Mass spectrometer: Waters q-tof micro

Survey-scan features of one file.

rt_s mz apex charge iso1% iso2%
334 623.621 4.1e3 1 42 -
334 603.523 3.0e3 1 43 -
334 604.518 1.4e3 - - -
334 610.616 1.4e3 1 29 -
334 721.506 4.8e3 - - -
335 701.410 3.1e3 - - -
335 603.518 1.3e3 - - -
336 758.226 1.5e3 1 75 68
336 685.436 1.9e3 - - -
336 758.220 1.3e3 - - -
337 326.378 1.5e3 - - -
337 628.374 3.4e3 - - -
338 629.377 1.8e3 - - -
339 551.379 1.7e3 - - -
339 664.457 3.1e3 - - -
340 602.546 1.3e3 1 30 -
340 722.510 2.2e3 1 31 -
340 702.413 1.7e3 - - -
341 186.228 1.3e3 - - -
341 709.514 1.6e3 1 37 -
342 683.502 1.7e3 1 66 -
342 736.544 1.4e3 - - -
344 338.342 2.8e3 - - -
345 633.482 1.4e3 - - -
345 685.436 1.6e3 - - -
349 700.255 1.4e3 - - -
349 664.477 1.4e3 - - -
350 790.636 1.5e3 1 61 -
350 698.253 2.5e3 1 68 -
350 722.510 2.1e3 - - -
351 704.613 1.5e3 - - -
352 708.510 2.6e3 - - -
354 301.141 1.5e3 - - -
354 685.435 1.4e3 - - -
354 709.511 1.3e3 - - -
354 701.409 2.5e3 - - -
356 749.589 1.8e3 1 29 -
357 748.587 4.4e3 - - -
359 186.222 1.6e3 - - -
359 708.506 2.3e3 - - -
360 832.243 1.3e3 - - -
361 195.124 1.4e3 - - -
364 702.412 1.5e3 - - -
364 593.598 3.8e3 1 44 8
364 651.651 1.4e3 - - -
364 767.430 2.3e3 - - -
365 709.381 7.2e3 1 57 -
365 751.410 3.4e3 - - -
365 777.414 1.4e3 - - -
365 711.381 4.4e3 - - -
365 712.373 1.3e3 1 50 -
366 709.515 1.5e3 - - -
366 647.458 4.5e5 1 43 10
367 708.503 2.1e3 - - -
367 752.408 4.5e3 - - -
367 226.950 1.4e3 - - -
368 750.407 7.3e3 - - -
368 712.385 1.6e3 - - -
368 326.378 1.3e3 - - -
368 753.412 2.3e3 1 30 -
369 767.426 2.1e3 - - -
369 769.434 1.6e3 - - -
370 701.417 2.2e3 - - -
370 767.436 2.1e3 1 65 -
370 685.435 1.4e3 1 45 -
371 301.141 1.3e3 - - -
372 752.396 1.6e3 - - -
372 711.375 1.3e3 - - -
372 840.635 1.3e3 - - -
374 195.124 1.4e3 - - -
374 772.273 2.8e3 - - -
374 773.277 2.7e3 1 75 40
375 924.606 3.7e3 - - -
375 838.140 1.4e3 - - -
375 841.147 1.2e4 1 20 -
375 977.637 1.8e3 1 46 -
375 818.664 1.9e6 1 49 13
375 840.646 1.8e5 1 50 14
375 818.955 2.6e4 1 3 -
375 819.124 7.7e3 - - -
375 976.621 4.3e3 - - -
376 925.614 4.1e3 1 47 22
376 184.073 2.7e3 - - -
376 837.637 1.5e3 1 51 -
376 908.635 3.3e4 1 55 17
376 856.621 3.2e4 1 50 -
376 876.718 1.4e4 1 59 -
376 859.624 2.1e3 1 25 -
376 1044.597 1.4e3 - - -
376 925.624 4.4e3 1 44 18
376 977.625 2.2e3 - - -
376 338.348 1.4e3 - - -
377 843.648 2.4e3 1 34 -
377 926.609 1.4e3 1 58 -
378 664.458 2.6e3 - - -
378 708.508 2.1e3 - - -
378 721.507 3.6e3 - - -
379 692.654 1.4e3 1 61 -
379 702.416 1.3e3 1 32 -
379 732.642 1.8e3 1 31 -
